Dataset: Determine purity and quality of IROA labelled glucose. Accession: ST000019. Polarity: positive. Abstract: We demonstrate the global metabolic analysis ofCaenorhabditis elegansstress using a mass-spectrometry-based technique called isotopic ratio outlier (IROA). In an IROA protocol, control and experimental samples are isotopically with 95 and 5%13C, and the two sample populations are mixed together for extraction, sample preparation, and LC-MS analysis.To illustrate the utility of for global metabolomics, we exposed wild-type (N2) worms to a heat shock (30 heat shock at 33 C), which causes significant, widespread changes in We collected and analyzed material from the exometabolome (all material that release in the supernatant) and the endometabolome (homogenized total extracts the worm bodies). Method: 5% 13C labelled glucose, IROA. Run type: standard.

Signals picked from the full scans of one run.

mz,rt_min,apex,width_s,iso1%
149.044,0.85,1.0e6,6,-
139.039,0.85,8.5e5,4,-
157.049,0.85,7.2e5,3,-
74.032,0.85,6.1e5,4,-
241.070,0.85,5.8e5,3,-
331.133,0.85,5.6e5,4,-
185.075,0.85,5.0e5,3,-
212.063,0.85,4.9e5,2,-
188.064,0.85,4.2e5,3,-
371.086,0.86,8.7e5,4,-
253.070,0.86,6.7e5,4,-
175.060,0.86,6.6e5,3,-
170.053,0.86,5.0e5,3,-
84.053,0.86,4.1e5,3,-
387.087,0.86,3.8e5,7,-
615.184,0.86,3.8e5,3,-
278.086,0.86,8.7e5,3,-
488.169,0.86,8.2e5,4,-
92.043,0.86,8.2e5,4,-
131.034,0.86,6.3e5,4,-
125.060,0.86,5.0e5,13,-
153.054,0.86,4.8e5,9,-
217.070,0.86,4.2e5,3,-
141.055,0.87,7.7e5,4,-
112.048,0.87,6.6e5,4,-
349.131,0.87,5.0e5,5,-
102.027,0.87,4.9e5,4,-
371.174,0.87,4.8e5,4,-
126.027,0.87,4.5e5,4,-
650.221,0.87,4.3e5,3,-
171.065,0.87,3.9e5,3,-
541.643,0.87,9.9e5,4,96
114.027,0.87,9.3e5,6,-
489.172,0.87,5.3e5,3,-
198.088,0.87,5.2e5,3,-
71.041,0.87,2.9e5,3,-
533.155,0.88,1.1e6,5,-
541.141,0.88,5.8e5,3,-
371.586,0.88,5.7e5,4,-
704.714,0.88,4.4e5,3,-
200.063,0.88,4.1e5,3,-
388.091,0.88,3.9e5,4,-
381.092,0.88,3.7e5,3,-
329.125,0.88,3.7e5,3,-
222.097,0.88,3.6e5,5,-
149.063,0.89,1.0e6,5,-
705.216,0.89,7.8e5,3,105
543.145,0.89,6.9e5,4,-
146.063,0.89,5.2e5,180,-
130.058,0.89,5.0e5,4,-
102.054,0.89,4.6e5,6,-
105.046,0.89,4.4e5,6,-
370.082,0.89,8.6e5,6,-
707.221,0.89,8.5e5,3,-
709.227,0.89,5.2e5,3,-
202.823,0.89,3.9e5,3,-
452.128,0.89,3.8e5,2,-
367.142,0.90,1.0e6,6,-
290.560,0.90,9.3e5,4,-
380.592,0.90,8.1e5,3,-
708.224,0.90,6.6e5,3,-
368.145,0.90,6.0e5,6,-
364.121,0.90,4.9e5,3,-
568.106,0.90,4.9e5,3,-
706.219,0.90,4.5e5,3,-
410.051,0.90,4.5e5,6,-
567.103,0.90,4.2e5,3,-
273.081,0.90,3.9e5,3,-
452.630,0.90,3.5e5,4,90
363.159,0.90,3.4e5,4,-
404.055,0.90,3.1e5,5,-
203.098,0.90,3.1e5,4,-
288.559,0.90,3.0e5,2,-
203.452,0.90,2.6e5,2,-
380.091,0.90,1.0e6,4,-
178.950,0.90,7.5e5,13,-
390.187,0.90,6.1e5,4,-
407.057,0.90,5.6e5,5,-
137.060,0.90,4.9e5,238,-
76.048,0.90,3.8e5,3,-
403.055,0.90,3.7e5,2,-
387.128,0.90,2.7e5,2,-
293.075,0.90,2.7e5,4,-
381.110,0.91,6.6e5,6,57
180.067,0.91,2.9e5,3,-
407.104,0.91,2.8e5,4,-
284.080,0.91,4.3e5,6,-
363.614,0.91,2.9e5,2,-
288.059,0.91,2.8e5,2,-
300.066,0.92,1.0e6,5,-
280.051,0.92,9.4e5,5,-
295.005,0.92,8.8e5,5,-
280.553,0.92,7.6e5,9,-
282.575,0.92,6.6e5,5,-
297.082,0.92,4.2e5,172,-
271.046,0.92,4.2e5,3,-
234.985,0.92,4.0e5,7,-
130.068,0.92,3.4e5,8,-
92.034,0.92,3.0e5,2,-
159.138,0.92,2.5e5,179,-
414.045,0.92,8.9e5,6,-
415.048,0.92,6.7e5,7,-
209.532,0.92,5.0e5,6,-
325.070,0.92,4.6e5,4,-
255.107,0.92,3.7e5,3,-
106.077,0.92,3.6e5,117,-
284.582,0.92,3.5e5,5,-
387.039,0.92,3.4e5,3,-
326.074,0.92,2.7e5,3,-
293.085,0.93,1.0e6,6,61
292.082,0.93,8.2e5,6,-
199.527,0.93,8.0e5,4,-
237.564,0.93,6.6e5,4,-
297.564,0.93,6.2e5,4,-
283.090,0.93,6.2e5,5,-
173.042,0.93,5.8e5,4,-
220.557,0.93,4.6e5,5,-
318.590,0.93,3.6e5,3,-
318.088,0.93,3.4e5,3,-
246.569,0.93,3.0e5,2,-
227.086,0.93,2.7e5,4,-
175.071,0.93,2.3e5,2,-
301.168,0.93,2.3e5,3,-
292.072,0.93,6.6e5,5,-
156.036,0.93,4.7e5,4,-
190.020,0.93,3.9e5,4,-
210.028,0.93,3.2e5,5,-
192.557,0.93,3.2e5,3,-
133.064,0.93,3.0e5,9,-
293.063,0.94,7.4e5,4,-
237.062,0.94,6.4e5,3,-
275.993,0.94,4.4e5,7,-
234.990,0.94,4.4e5,6,-
294.066,0.94,4.2e5,4,-
221.059,0.94,2.8e5,5,-
191.540,0.94,8.5e5,11,-
291.069,0.94,7.4e5,4,-
300.165,0.94,4.9e5,4,-
272.133,0.94,3.8e5,2,-
292.584,0.94,3.4e5,8,-
445.120,0.94,3.3e5,193,-
275.009,0.94,2.8e5,7,-
190.522,0.94,2.5e5,4,-
275.572,0.94,2.3e5,2,-
156.538,0.94,2.3e5,1,-
155.974,0.95,6.1e5,15,-
192.055,0.95,3.2e5,3,-
145.008,0.95,2.1e5,2,-
189.014,0.95,6.2e5,7,-
281.999,0.95,4.7e5,7,-
243.045,0.95,2.4e5,7,-
119.520,0.95,2.3e5,6,-
224.987,0.95,1.8e5,3,-
128.023,0.96,7.7e5,7,-
174.969,0.96,7.2e5,7,-
209.030,0.96,5.8e5,6,-
413.266,0.96,3.6e5,8,-
110.013,0.96,3.3e5,7,-
98.976,0.96,3.2e5,7,-
215.972,0.96,3.0e5,7,-
154.967,0.96,7.1e5,18,-
116.061,0.96,4.2e5,232,-
347.095,0.96,3.6e5,17,-
211.552,0.96,2.9e5,7,-
151.076,0.96,2.3e5,22,-
187.018,0.96,2.0e5,6,-
148.536,0.97,7.3e5,6,-
119.018,0.97,5.8e5,10,-
265.023,0.98,6.6e5,7,-
284.024,0.98,3.0e5,8,-
140.002,0.98,3.0e5,9,-
225.035,0.98,7.3e5,10,-
282.995,0.98,3.5e5,6,-
279.987,0.98,3.4e5,6,-
207.024,0.98,3.3e5,10,-
128.525,0.99,2.3e5,5,-
130.050,0.99,1.9e5,3,-
247.079,0.99,3.1e5,4,-
207.066,1.00,4.4e5,170,-
165.086,1.00,3.8e5,4,-
258.097,1.00,1.9e5,3,-
189.087,1.00,1.6e5,2,-
121.029,1.00,1.5e5,3,-
185.190,1.00,1.5e5,2,-
168.014,1.01,8.8e5,5,-
252.108,1.01,3.1e5,6,-
144.997,1.01,2.4e5,5,-
171.552,1.01,2.4e5,6,-
159.077,1.01,2.3e5,3,-
136.035,1.01,2.2e5,4,-
119.126,1.01,3.0e5,15,-
203.556,1.01,3.0e5,5,-
187.058,1.01,2.0e5,4,-
271.043,1.01,1.8e5,2,-
130.068,1.02,3.1e5,2,-
266.026,1.02,2.4e5,6,-
203.083,1.02,2.1e5,2,-
130.982,1.03,5.5e5,77,-
226.038,1.03,2.4e5,9,-
211.077,1.03,2.1e5,6,-
116.107,1.03,1.5e5,4,-
348.098,1.04,2.5e5,11,-
151.020,1.04,2.1e5,8,-
177.055,1.04,1.9e5,8,-
233.024,1.04,1.8e5,2,-
131.028,1.04,8.7e5,9,-
194.049,1.04,6.1e5,9,-
121.521,1.04,3.4e5,8,-
190.020,1.04,2.3e5,4,-
142.535,1.05,5.2e5,4,-
262.985,1.05,5.2e5,4,-
247.012,1.05,4.5e5,4,-
192.042,1.05,2.9e5,8,-
139.014,1.05,2.4e5,6,-
90.018,1.05,2.2e5,98,-
154.998,1.05,2.0e5,85,-
182.034,1.05,5.6e5,3,-
256.998,1.05,5.1e5,4,-
162.547,1.05,5.0e5,4,-
182.535,1.05,4.1e5,3,-
133.064,1.05,3.0e5,3,-
248.051,1.05,2.0e5,2,-
150.522,1.05,2.0e5,3,-
89.045,1.05,2.0e5,2,-
196.045,1.05,1.4e5,3,-
168.066,1.05,1.4e5,3,-
138.512,1.06,5.3e5,9,-
398.135,1.06,1.6e5,2,-
397.132,1.06,2.3e5,5,-
263.988,1.06,2.1e5,2,-
248.016,1.06,1.6e5,2,-
150.020,1.07,4.9e5,9,-
198.047,1.07,2.8e5,2,-
137.533,1.07,1.6e5,3,-
266.014,1.07,2.6e5,4,-
240.144,1.08,3.6e5,5,-
207.052,1.08,2.4e5,4,-
207.554,1.08,2.2e5,3,-
233.042,1.08,1.9e5,4,-
212.113,1.08,6.4e5,4,-
146.539,1.08,5.4e5,4,-
295.011,1.08,2.6e5,3,-
213.116,1.08,2.4e5,3,-
411.147,1.08,2.0e5,1,-
100.932,1.08,1.8e5,4,-
163.097,1.08,1.7e5,18,-
158.047,1.09,2.8e5,4,-
147.041,1.09,2.2e5,3,-
102.049,1.09,1.6e5,3,-
105.034,1.09,1.6e5,3,-
192.922,1.10,2.8e5,25,-
97.969,1.11,1.9e5,33,-
87.027,1.11,1.7e5,26,-
267.883,1.11,1.7e5,10,-
102.042,1.11,1.7e5,44,-
133.043,1.11,1.6e5,2,-
129.046,1.11,1.4e5,2,-
110.020,1.12,2.3e5,4,-
173.092,1.12,1.9e5,2,-
149.083,1.12,1.8e5,19,-
209.153,1.12,1.6e5,6,-
211.110,1.12,1.5e5,4,-
163.965,1.12,4.0e5,161,-
290.899,1.12,2.2e5,25,-
245.063,1.12,1.8e5,3,-
167.056,1.12,1.6e5,4,-
72.938,1.12,1.5e5,4,-
121.029,1.13,1.7e5,8,-
130.040,1.13,1.5e5,8,-
519.140,1.13,1.5e5,3,-
160.973,1.13,1.9e5,13,-
151.089,1.13,1.7e5,5,-
206.064,1.13,1.6e5,10,-
138.136,1.13,1.4e5,4,-
287.015,1.14,3.6e5,174,-
197.059,1.14,2.0e5,7,-
152.057,1.14,1.8e5,2,-
171.174,1.14,1.5e5,9,-
175.131,1.14,1.3e5,2,-
133.064,1.15,3.0e5,5,-
217.159,1.15,1.5e5,6,-
125.964,1.15,3.1e5,149,-
142.991,1.15,2.0e5,68,-
140.996,1.16,4.1e5,166,-
151.064,1.16,2.7e5,14,-
299.126,1.16,1.5e5,6,-
102.049,1.17,1.6e5,3,-
143.143,1.17,1.4e5,5,-
138.986,1.17,3.9e5,177,-
211.110,1.18,1.7e5,6,-
227.086,1.18,2.3e5,51,-
165.983,1.18,1.5e5,24,-
89.507,1.19,1.7e5,8,-
139.988,1.19,3.3e5,98,-
151.064,1.19,2.6e5,7,-
257.147,1.19,2.2e5,48,-
130.032,1.19,1.5e5,7,-
170.973,1.20,4.8e5,180,-
81.015,1.20,2.3e5,78,-
87.526,1.20,2.1e5,65,-
113.986,1.20,1.5e5,8,-
182.962,1.20,1.9e5,46,-
143.070,1.20,1.7e5,9,-
139.963,1.21,8.2e5,189,-
90.092,1.21,1.6e5,24,-
163.998,1.21,1.5e5,6,-
119.080,1.22,3.2e5,193,-
151.065,1.22,2.0e5,4,-
145.059,1.22,1.8e5,22,-
249.185,1.22,1.5e5,5,-
116.972,1.22,3.2e5,59,-
133.064,1.22,3.1e5,3,-
157.981,1.22,1.6e5,70,-
100.932,1.22,1.4e5,9,-
519.139,1.22,1.3e5,5,-
114.957,1.23,2.7e5,57,-
176.013,1.23,1.6e5,8,-
111.528,1.23,2.1e5,18,-
111.040,1.23,1.8e5,3,-
137.091,1.23,1.7e5,8,-
156.102,1.23,1.6e5,6,-
93.070,1.24,1.8e5,3,-
112.121,1.24,1.5e5,8,-
225.097,1.24,1.4e5,9,-
72.938,1.24,1.3e5,3,-
355.070,1.24,1.3e5,6,-
112.956,1.25,1.3e5,3,-
79.055,1.25,1.5e5,22,-
188.978,1.25,1.3e5,3,-
178.089,1.26,1.5e5,9,-
102.049,1.26,1.5e5,5,-
133.050,1.26,1.4e5,5,-
133.043,1.26,1.4e5,3,-
153.014,1.26,1.3e5,3,-
249.185,1.26,1.7e5,9,-
262.165,1.26,1.3e5,7,-
117.935,1.27,1.8e5,13,-
211.077,1.27,1.5e5,10,-
186.076,1.27,1.5e5,7,-
145.954,1.27,4.6e5,99,-
176.030,1.27,2.9e5,5,-
174.992,1.27,2.1e5,4,-
163.998,1.27,1.8e5,3,-
199.206,1.27,1.7e5,9,-
142.967,1.27,1.4e5,4,-
133.064,1.28,3.0e5,6,-
100.983,1.28,1.8e5,32,-
103.521,1.29,1.4e5,2,-
133.076,1.29,1.4e5,2,-
245.063,1.29,1.0e6,5,-
268.139,1.29,1.8e5,2,-
100.033,1.29,1.5e5,8,-
146.997,1.29,1.3e5,4,-
246.067,1.30,4.0e5,5,-
193.099,1.30,1.5e5,2,-
118.968,1.30,1.8e5,6,-
151.089,1.30,1.7e5,4,-
261.037,1.30,1.4e5,2,-
143.959,1.31,1.1e6,148,-
113.035,1.31,2.4e5,56,-
121.029,1.31,1.4e5,11,-
161.970,1.31,9.1e5,167,-
84.960,1.31,7.2e5,179,-
140.962,1.31,6.1e5,169,-
73.029,1.31,1.8e5,6,-
128.082,1.31,1.8e5,12,-
105.046,1.31,1.6e5,26,-
138.136,1.31,1.5e5,6,-
142.123,1.31,1.4e5,4,-
110.032,1.31,1.4e5,2,-
176.985,1.31,1.3e5,3,-
95.050,1.31,1.3e5,3,-
142.959,1.32,3.2e5,172,-
209.154,1.32,1.8e5,27,-
75.036,1.32,1.7e5,18,-
156.102,1.32,1.6e5,11,-
519.139,1.32,1.5e5,12,-
176.013,1.32,1.4e5,3,-
107.951,1.32,3.6e5,164,-
151.064,1.32,2.7e5,10,-
160.972,1.32,1.8e5,4,-
133.043,1.32,1.5e5,2,-
169.047,1.32,1.3e5,3,-
169.159,1.32,1.3e5,3,-
284.152,1.33,1.3e5,10,-
151.075,1.33,4.4e5,41,-
97.102,1.33,2.5e5,231,-
206.064,1.33,2.1e5,31,-
113.986,1.33,1.7e5,3,-
116.967,1.34,5.9e5,164,-
72.938,1.34,1.6e5,6,-
185.154,1.34,1.6e5,9,-
130.032,1.34,1.4e5,5,-
181.988,1.34,1.4e5,5,-
202.115,1.34,1.3e5,6,-
148.026,1.35,2.7e5,120,-
184.100,1.35,1.3e5,3,-
151.089,1.36,2.0e5,2,-
102.049,1.36,1.8e5,5,-
229.216,1.36,1.7e5,24,-
